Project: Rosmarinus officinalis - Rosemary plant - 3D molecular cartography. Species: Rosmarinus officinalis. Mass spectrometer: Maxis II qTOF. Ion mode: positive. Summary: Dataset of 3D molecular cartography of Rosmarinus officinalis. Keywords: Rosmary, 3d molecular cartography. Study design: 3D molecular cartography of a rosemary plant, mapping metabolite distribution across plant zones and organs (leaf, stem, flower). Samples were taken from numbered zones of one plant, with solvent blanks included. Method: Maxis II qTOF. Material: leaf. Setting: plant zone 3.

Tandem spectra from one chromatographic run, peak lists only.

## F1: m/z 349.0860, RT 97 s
270.906 15
310.230 14
349.087 100

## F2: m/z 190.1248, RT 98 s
121.965 29
133.975 10
145.025 5
148.079 29
171.965 34
190.122 100

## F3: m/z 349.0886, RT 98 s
213.975 3
249.094 4
269.100 7
295.889 3
310.874 3
325.899 7
335.210 8
345.985 13
349.085 100

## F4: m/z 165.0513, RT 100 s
97.988 15
105.875 16
119.052 24
142.990 22
147.042 100
151.043 17

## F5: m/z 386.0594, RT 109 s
193.053 33
203.071 15
205.050 70
215.032 22
247.065 60
257.108 26
265.078 100
283.088 22
301.089 7
327.099 22
363.049 64
363.193 9
363.306 5
365.036 15
367.288 8
381.059 36

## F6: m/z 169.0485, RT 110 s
111.040 15
124.102 3
125.058 38
128.041 7
169.046 100

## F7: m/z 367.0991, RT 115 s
339.208 16
357.664 8
367.103 100

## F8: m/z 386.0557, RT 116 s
85.931 18
187.010 5
205.056 34
221.086 16
223.065 12
235.060 16
265.086 44
283.082 100
345.043 15
345.068 22
362.977 19
363.043 79
381.053 41

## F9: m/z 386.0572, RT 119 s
149.092 6
193.056 8
205.062 23
220.120 8
223.053 8
243.826 12
247.068 15
265.071 52
265.104 6
267.836 5
269.067 7
283.080 71
289.168 5
301.096 4
301.159 18
345.021 11
351.931 7
363.039 100
371.250 8
381.050 85

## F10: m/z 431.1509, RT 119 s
121.069 13
249.035 14
256.955 3
289.049 9
309.097 16
312.008 14
387.191 11
431.151 100

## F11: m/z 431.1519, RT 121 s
137.095 5
183.100 5
269.074 4
325.082 4
345.156 8
386.046 4
387.165 30
427.301 2
431.153 100

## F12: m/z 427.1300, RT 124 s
164.043 40
223.062 48
225.918 8
261.003 21
265.078 33
277.070 29
283.102 43
367.097 100

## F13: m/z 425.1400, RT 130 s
257.146 3
386.808 12
421.122 4
425.145 100

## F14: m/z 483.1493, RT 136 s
223.023 16
483.148 100

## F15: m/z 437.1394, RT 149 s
163.038 17
322.192 14
437.138 100

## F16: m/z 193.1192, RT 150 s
105.068 10
118.002 29
119.082 4
131.979 21
133.066 24
157.105 16
193.118 100

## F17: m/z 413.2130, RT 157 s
203.052 30
233.149 13
300.279 10
413.209 100

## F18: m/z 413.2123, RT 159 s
95.086 4
203.056 34
259.213 2
282.095 4
371.905 3
380.054 5
413.214 100

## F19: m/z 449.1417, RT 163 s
435.120 14
444.610 15
449.140 100

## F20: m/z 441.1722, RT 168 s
133.971 15
196.975 8
245.066 10
289.046 9
294.182 11
394.146 12
439.218 3
441.176 100

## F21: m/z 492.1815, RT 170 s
492.185 100
492.254 19

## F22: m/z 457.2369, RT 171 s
133.105 16
151.109 5
209.118 9
385.183 3
413.172 5
457.241 100

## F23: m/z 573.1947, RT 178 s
290.851 13
365.098 13
543.173 5
558.175 11
573.202 100

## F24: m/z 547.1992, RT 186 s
341.082 9
371.155 7
443.186 14
461.198 7
496.149 13
500.916 7
502.345 6
503.081 4
503.213 100
503.986 10
509.037 10
544.907 6

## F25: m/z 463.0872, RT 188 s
241.050 5
286.044 11
287.055 100
301.073 17
463.087 51

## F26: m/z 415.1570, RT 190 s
150.101 3
203.054 3
271.047 2
322.671 2
329.151 10
353.159 2
371.167 22
371.231 2
371.840 2
372.239 1
413.270 2
415.158 100

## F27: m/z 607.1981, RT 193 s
207.898 7
221.083 16
385.144 18
521.192 59
562.980 20
563.217 51
564.226 14
589.183 16
600.465 9
607.201 100

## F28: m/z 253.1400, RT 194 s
85.099 73
91.062 82
201.050 100

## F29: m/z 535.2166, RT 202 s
80.586 10
146.400 9
147.043 100
147.383 9

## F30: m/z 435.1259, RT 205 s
313.102 4
349.133 3
391.139 13
392.325 2
411.861 4
435.126 100

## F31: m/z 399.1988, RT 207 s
237.146 24
238.145 10
240.992 8
352.902 12
399.205 100

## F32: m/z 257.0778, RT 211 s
93.069 14
211.138 15
257.078 100

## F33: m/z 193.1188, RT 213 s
105.070 7
113.964 5
129.004 5
141.998 2
154.990 5
160.008 14
163.036 38
164.045 2
193.120 100

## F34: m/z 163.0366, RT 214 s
117.035 21
131.048 25
135.061 13
145.028 9
163.036 100

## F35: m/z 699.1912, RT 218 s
116.116 4
221.075 29
316.880 7
317.062 100
317.120 6
318.070 9
393.952 6
668.811 7
699.197 52

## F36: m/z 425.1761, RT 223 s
245.059 17
289.060 11
341.074 10
368.093 9
425.176 100

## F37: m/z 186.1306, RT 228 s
87.026 11
89.042 10
144.999 7
145.107 24
163.117 100
163.163 10
164.130 5
181.125 21
181.150 8
186.131 16

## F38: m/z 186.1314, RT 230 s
75.027 6
77.008 8
95.016 12
112.855 7
124.087 10
127.092 13
145.102 35
163.116 100
181.131 18
186.131 44

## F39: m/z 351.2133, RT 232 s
160.150 11
161.201 10
333.205 12
351.214 100

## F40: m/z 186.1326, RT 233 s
125.916 8
127.092 42
134.948 4
145.104 60
163.115 100
181.118 9
186.130 51

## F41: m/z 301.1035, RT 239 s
165.019 3
175.113 3
197.054 4
203.051 3
229.048 3
258.070 12
273.031 3
286.048 19
301.107 100

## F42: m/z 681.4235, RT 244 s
253.108 29
271.117 100
289.126 60
387.203 24
435.315 5
467.263 53

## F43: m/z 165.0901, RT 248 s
105.071 56
107.063 17
124.051 52
137.067 33
141.975 25
141.999 26
165.088 100

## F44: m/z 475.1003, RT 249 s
117.045 14
163.043 100
163.069 17
205.045 7
221.059 14
263.136 10
295.056 9
343.027 8
429.087 4

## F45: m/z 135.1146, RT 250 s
93.070 60
107.084 100
135.116 99

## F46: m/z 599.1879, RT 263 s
227.040 12
271.063 13
285.110 100
285.145 13
286.106 12
337.065 41
358.040 12

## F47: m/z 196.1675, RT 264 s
81.080 15
137.129 62
143.078 5
152.849 9
161.052 15
191.055 17
196.169 100

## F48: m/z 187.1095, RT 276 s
84.955 67
105.033 100
105.105 40
116.953 92
118.965 70
123.114 39
163.971 76

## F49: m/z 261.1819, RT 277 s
164.096 7
207.096 15
243.187 4
261.182 100

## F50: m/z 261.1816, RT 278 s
90.067 18
95.090 13
183.086 20
261.181 100

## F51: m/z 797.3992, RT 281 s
244.106 9
326.202 9
370.178 100
371.181 11
371.710 6
410.196 62
411.189 17
797.409 27
